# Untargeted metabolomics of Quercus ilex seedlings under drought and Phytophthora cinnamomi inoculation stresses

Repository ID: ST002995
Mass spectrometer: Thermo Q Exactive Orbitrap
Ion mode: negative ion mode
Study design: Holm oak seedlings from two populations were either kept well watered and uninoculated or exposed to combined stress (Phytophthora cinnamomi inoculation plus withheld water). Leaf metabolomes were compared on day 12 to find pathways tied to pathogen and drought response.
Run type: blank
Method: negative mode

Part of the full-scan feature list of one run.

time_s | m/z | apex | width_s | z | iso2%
807 | 341.8162 | 2.1e5 | 16 | - | -
807 | 238.8628 | 1.8e5 | 24 | - | -
807 | 245.8621 | 3.1e5 | 22 | - | -
807 | 283.8343 | 3.6e5 | 16 | - | -
807 | 295.8112 | 1.6e5 | 20 | - | -
808 | 112.9815 | 2.3e6 | 9 | - | -
808 | 381.8106 | 3.5e5 | 55 | - | -
808 | 432.7722 | 2.5e5 | 19 | - | -
808 | 142.9462 | 2.3e5 | 21 | - | -
808 | 113.5543 | 7.6e5 | 2 | - | -
808 | 160.9123 | 2.0e5 | 18 | - | -
808 | 341.3367 | 1.8e5 | 3 | - | -
808 | 445.7592 | 1.6e5 | 19 | - | -
808 | 345.8342 | 1.5e6 | 32 | - | -
809 | 639.7644 | 1.5e5 | 8 | - | -
809 | 112.9817 | 2.2e6 | 10 | - | -
809 | 434.8164 | 3.1e5 | 27 | - | -
809 | 403.7927 | 2.2e5 | 25 | - | -
809 | 510.8581 | 2.0e5 | 9 | - | -
809 | 393.7876 | 1.8e5 | 21 | - | -
809 | 443.8115 | 1.2e6 | 40 | - | -
809 | 391.8397 | 8.7e5 | 31 | - | -
809 | 354.8498 | 4.8e5 | 44 | - | -
809 | 205.9016 | 4.5e5 | 36 | - | -
809 | 541.7880 | 3.0e5 | 24 | - | -
809 | 390.8997 | 2.2e5 | 24 | - | -
809 | 178.9399 | 2.1e5 | 28 | - | -
809 | 208.9618 | 1.7e5 | 21 | - | -
809 | 250.8658 | 1.5e5 | 17 | - | -
810 | 256.8734 | 8.7e5 | 59 | - | -
810 | 465.7935 | 8.0e5 | 32 | - | -
810 | 203.9058 | 5.8e5 | 32 | - | -
810 | 206.8988 | 4.3e5 | 45 | - | -
810 | 361.8497 | 3.4e5 | 33 | - | -
810 | 363.8449 | 3.0e5 | 23 | - | -
810 | 160.8924 | 2.8e5 | 38 | - | -
810 | 426.8062 | 2.4e5 | 18 | - | -
810 | 284.8682 | 7.6e5 | 49 | 1 | -
810 | 291.8663 | 1.9e5 | 54 | - | -
810 | 97.0006 | 1.5e5 | 10 | - | -
810 | 444.8197 | 3.3e5 | 53 | - | -
811 | 112.4199 | 6.9e5 | 1 | - | -
811 | 327.8234 | 1.6e5 | 20 | - | -
811 | 161.8938 | 1.8e5 | 30 | - | -
812 | 240.8587 | 1.6e5 | 39 | - | -
812 | 113.5543 | 7.6e5 | 6 | - | -
813 | 292.8747 | 1.9e5 | 23 | - | -
813 | 188.8874 | 1.8e5 | 18 | - | -
813 | 184.8894 | 1.5e5 | 16 | - | -
813 | 113.5563 | 4.9e5 | 4 | - | -
813 | 158.8929 | 1.9e5 | 29 | - | -
814 | 376.8318 | 2.2e5 | 29 | - | -
815 | 159.8936 | 2.6e5 | 42 | - | -
815 | 245.8684 | 1.8e5 | 10 | - | -
815 | 243.8957 | 2.5e5 | 33 | - | -
815 | 112.4190 | 5.1e5 | 1 | - | -
816 | 236.9296 | 4.2e5 | 58 | - | -
816 | 112.4202 | 8.3e5 | 1 | - | -
816 | 113.5549 | 8.2e5 | 2 | - | -
816 | 96.5199 | 3.4e5 | 3 | - | -
816 | 97.4218 | 3.1e5 | 2 | - | -
817 | 75.0086 | 6.3e5 | 20 | - | -
817 | 190.8881 | 2.3e5 | 16 | - | -
817 | 302.8785 | 2.3e5 | 13 | - | -
817 | 315.8632 | 2.6e5 | 29 | - | -
818 | 96.9735 | 9.0e5 | 2 | - | -
818 | 113.5558 | 6.1e5 | 2 | - | -
818 | 97.4226 | 2.5e5 | 1 | - | -
818 | 194.9551 | 1.7e5 | 4 | - | -
818 | 176.9072 | 1.7e5 | 22 | - | -
818 | 441.8226 | 4.3e5 | 57 | - | -
818 | 270.8797 | 1.8e5 | 27 | - | -
819 | 98.9557 | 7.3e5 | 11 | - | -
819 | 99.0086 | 2.2e5 | 20 | - | -
819 | 242.8941 | 1.8e5 | 3 | - | -
819 | 132.8676 | 3.1e6 | 2 | - | -
819 | 463.8036 | 2.1e5 | 8 | - | -
819 | 309.8700 | 1.5e5 | 11 | - | -
819 | 242.8930 | 2.3e5 | 11 | - | -
820 | 242.8593 | 1.9e5 | 43 | - | -
821 | 345.8244 | 3.3e5 | 39 | - | -
821 | 96.5205 | 2.6e5 | 5 | - | -
821 | 289.8785 | 1.5e5 | 53 | - | -
821 | 293.8538 | 3.1e5 | 37 | - | -
821 | 156.8945 | 2.9e5 | 35 | - | -
821 | 164.8951 | 1.9e5 | 9 | - | -
821 | 247.8482 | 6.5e5 | 45 | - | -
822 | 194.9369 | 1.7e6 | 53 | - | -
822 | 127.0147 | 1.8e5 | 22 | - | -
822 | 142.9748 | 3.8e6 | 4 | - | -
822 | 112.4208 | 5.6e5 | 4 | - | -
822 | 97.4217 | 2.4e5 | 2 | - | -
823 | 112.4225 | 2.0e5 | 3 | - | -
824 | 113.5563 | 6.9e5 | 2 | - | -
824 | 112.4191 | 6.8e5 | 4 | - | -
824 | 97.4230 | 2.5e5 | 3 | - | -
824 | 213.8873 | 1.6e5 | 33 | - | -
824 | 191.0195 | 1.7e5 | 21 | - | -
825 | 98.9557 | 7.8e5 | 50 | - | -
825 | 314.8954 | 5.9e5 | 49 | - | -
